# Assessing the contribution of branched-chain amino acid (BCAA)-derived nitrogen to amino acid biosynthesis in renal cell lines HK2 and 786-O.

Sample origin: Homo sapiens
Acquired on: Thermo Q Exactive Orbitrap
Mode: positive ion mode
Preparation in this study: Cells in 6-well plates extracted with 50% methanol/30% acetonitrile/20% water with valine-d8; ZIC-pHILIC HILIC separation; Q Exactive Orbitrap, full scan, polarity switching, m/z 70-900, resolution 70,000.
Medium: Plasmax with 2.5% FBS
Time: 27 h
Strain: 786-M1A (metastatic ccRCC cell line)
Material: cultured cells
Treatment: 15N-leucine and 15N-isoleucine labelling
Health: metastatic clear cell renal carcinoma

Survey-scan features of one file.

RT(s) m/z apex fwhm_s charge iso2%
596 217.129 1.4e5 8 - -
596 202.921 1.3e5 8 - -
597 202.180 2.2e5 11 - -
597 164.136 1.8e5 8 - -
597 156.058 1.7e5 6 - -
597 237.195 1.5e5 10 - -
597 364.341 1.4e5 10 - -
597 236.149 1.3e5 19 - -
599 86.060 7.6e5 30 - -
599 251.175 1.9e5 11 - -
599 247.166 1.7e5 8 - -
599 537.165 1.7e5 9 - -
599 614.481 1.6e5 18 - -
599 306.180 8.2e4 9 - -
600 88.075 7.7e5 28 - -
600 147.093 4.7e5 8 - -
600 123.055 3.1e5 14 - -
600 263.073 3.0e5 10 - -
600 130.035 2.5e5 9 - -
600 253.014 1.6e5 5 - -
600 97.039 1.6e5 23 - -
600 79.021 1.3e5 16 - -
601 133.060 8.0e5 5 - -
601 130.045 5.6e5 16 - -
601 367.163 3.3e5 25 - -
601 146.092 1.7e5 11 - -
601 165.113 1.6e5 32 - -
601 114.055 9.1e4 29 - -
602 130.056 2.4e5 16 - -
602 99.055 2.4e5 35 - -
602 239.148 1.9e5 19 - -
602 232.040 1.4e5 20 - -
602 142.117 1.2e5 14 - -
604 191.040 9.2e5 14 - -
604 151.047 8.8e5 18 - -
604 98.983 5.3e5 8 - -
604 448.142 4.4e5 14 - -
604 359.090 2.7e5 10 - -
604 213.022 2.2e5 15 - -
604 112.112 2.0e5 10 - -
604 306.254 1.5e5 14 - -
604 193.058 9.4e4 13 - -
605 358.163 4.7e5 14 - -
605 132.119 3.0e5 5 - -
605 174.992 2.0e5 29 - -
605 424.362 1.8e5 23 - -
605 138.066 1.5e5 19 - -
605 179.062 9.1e4 25 - -
605 231.032 8.7e4 9 - -
606 445.164 6.7e5 22 - -
606 102.055 4.5e5 16 - -
606 402.127 4.5e5 15 - -
606 380.145 3.1e5 10 - -
606 526.430 2.1e5 39 - -
606 427.153 1.6e5 17 - -
606 199.180 1.4e5 13 - -
606 157.082 9.0e4 30 - -
608 130.055 6.6e5 16 - -
608 152.032 5.0e5 18 - -
608 131.047 3.9e5 11 - -
608 147.058 3.8e5 18 - -
608 147.124 3.0e5 16 - -
608 130.035 2.8e5 8 - -
608 147.026 2.7e5 11 - -
608 177.024 2.5e5 13 - -
608 130.090 2.0e5 15 - -
608 260.221 1.5e5 30 - -
609 147.070 9.6e5 15 - -
609 134.057 2.5e5 8 - -
609 89.071 2.1e5 26 - -
609 256.165 1.8e5 19 - -
609 254.994 1.7e5 8 - -
609 116.034 9.1e4 9 - -
610 185.032 3.1e5 15 - -
610 132.101 2.9e5 24 - -
610 107.070 2.4e5 24 - -
610 177.054 2.1e5 23 - -
610 317.192 1.5e5 18 - -
611 155.042 6.5e5 18 - -
611 115.094 2.2e5 42 - -
611 203.223 1.5e5 19 - -
611 125.090 1.3e5 25 - -
611 160.096 1.2e5 20 - -
611 178.107 1.1e5 5 - -
613 142.159 4.4e5 53 - -
613 132.062 4.4e5 8 - -
613 236.112 2.0e5 28 - -
613 117.091 1.7e5 16 - -
613 158.173 1.7e5 5 - -
613 136.105 1.6e5 10 - -
613 538.162 1.1e5 24 - -
613 155.106 9.6e4 23 - -
614 405.208 9.4e5 19 1 -
614 88.075 8.5e5 36 - -
614 253.179 2.8e5 24 - -
614 156.096 1.4e5 8 - -
614 190.118 1.3e5 18 - -
614 155.046 1.2e5 23 - -
614 220.169 1.1e5 15 - -
614 364.341 1.1e5 11 - -
614 540.445 1.1e5 29 - -
614 304.299 1.1e5 9 - -
614 143.039 9.9e4 15 - -
614 462.145 9.2e4 18 - -
615 468.388 1.5e5 23 - -
615 283.164 1.3e5 11 - -
615 87.055 1.1e5 14 - -
615 212.061 1.0e5 5 - -
615 156.039 1.0e5 8 - -
615 137.058 9.2e4 14 - -
616 164.066 3.3e5 20 - -
616 151.096 3.1e5 33 - -
616 344.034 2.5e5 39 - -
616 147.168 2.4e5 14 - -
616 145.097 1.5e5 13 - -
616 170.117 1.3e5 42 - -
616 131.081 1.3e5 30 - -
616 117.066 1.2e5 18 - -
616 139.086 1.1e5 8 - -
616 210.169 1.1e5 16 - -
616 94.065 9.9e4 15 - -
616 170.096 9.6e4 20 - -
618 276.195 6.5e5 47 1 -
618 251.069 3.1e5 16 - -
618 234.133 2.4e5 19 - -
618 220.182 2.1e5 14 - -
618 105.067 2.0e5 14 - -
618 156.083 1.9e5 11 - -
618 416.054 1.8e5 10 - -
618 132.036 1.7e5 10 - -
618 202.921 1.7e5 13 - -
618 163.053 1.6e5 16 - -
618 168.946 1.4e5 13 - -
618 392.287 1.4e5 8 - -
618 101.107 1.3e5 28 - -
618 112.120 1.3e5 26 - -
618 103.086 1.2e5 21 - -
618 252.159 1.1e5 8 - -
618 151.111 1.1e5 13 - -
618 336.310 9.6e4 33 - -
618 112.050 9.1e4 21 - -
618 206.146 8.1e4 6 - -
619 87.044 8.2e5 16 - -
619 98.984 7.3e5 15 - -
619 200.172 5.7e5 49 - -
619 129.138 3.1e5 43 - -
619 237.911 2.6e5 45 - -
619 309.203 2.4e5 9 - -
619 172.096 2.3e5 34 - -
619 166.097 2.2e5 15 - -
619 128.070 1.9e5 21 - -
619 328.186 1.7e5 6 - -
619 418.052 1.7e5 11 - -
619 335.156 1.7e5 15 - -
619 380.336 1.3e5 19 - -
619 289.256 1.3e5 14 - -
619 227.102 1.2e5 34 - -
619 242.157 1.2e5 13 - -
619 187.999 1.2e5 15 - -
619 159.065 9.9e4 16 - -
619 128.143 9.8e4 21 - -
619 182.023 9.8e4 16 - -
619 225.134 9.6e4 20 - -
619 84.064 8.8e4 43 - -
619 220.177 8.7e4 21 - -
619 146.081 8.6e4 15 - -
620 235.912 9.9e5 50 - -
620 145.985 4.9e5 45 - -
620 195.122 3.0e5 44 - -
620 310.234 2.8e5 16 - -
620 122.081 1.7e5 16 - -
620 280.164 1.5e5 16 - -
620 157.097 1.3e5 30 - -
620 247.166 1.2e5 20 - -
620 274.909 1.1e5 8 - -
620 88.050 9.3e4 14 - -
620 188.128 9.0e4 14 - -
620 154.122 8.8e4 14 - -
620 261.242 8.6e4 16 - -
621 666.130 3.5e5 13 1 -
621 180.044 3.5e5 40 - -
621 207.159 2.0e5 16 - -
621 193.094 1.9e5 10 - -
621 388.226 1.4e5 19 - -
621 189.123 1.3e5 34 - -
621 193.133 1.0e5 19 - -
621 611.183 1.0e5 9 - -
621 155.117 9.8e4 14 - -
621 236.149 9.5e4 15 - -
621 115.075 9.1e4 28 - -
623 172.116 7.7e5 466 - -
623 491.179 3.9e5 5 - -
623 320.242 1.9e5 19 - -
623 427.153 1.6e5 5 - -
623 245.149 1.6e5 11 - -
623 190.049 1.5e5 13 - -
623 198.185 1.5e5 20 - -
623 128.107 1.4e5 10 - -
623 240.170 1.4e5 16 - -
623 262.143 1.2e5 15 - -
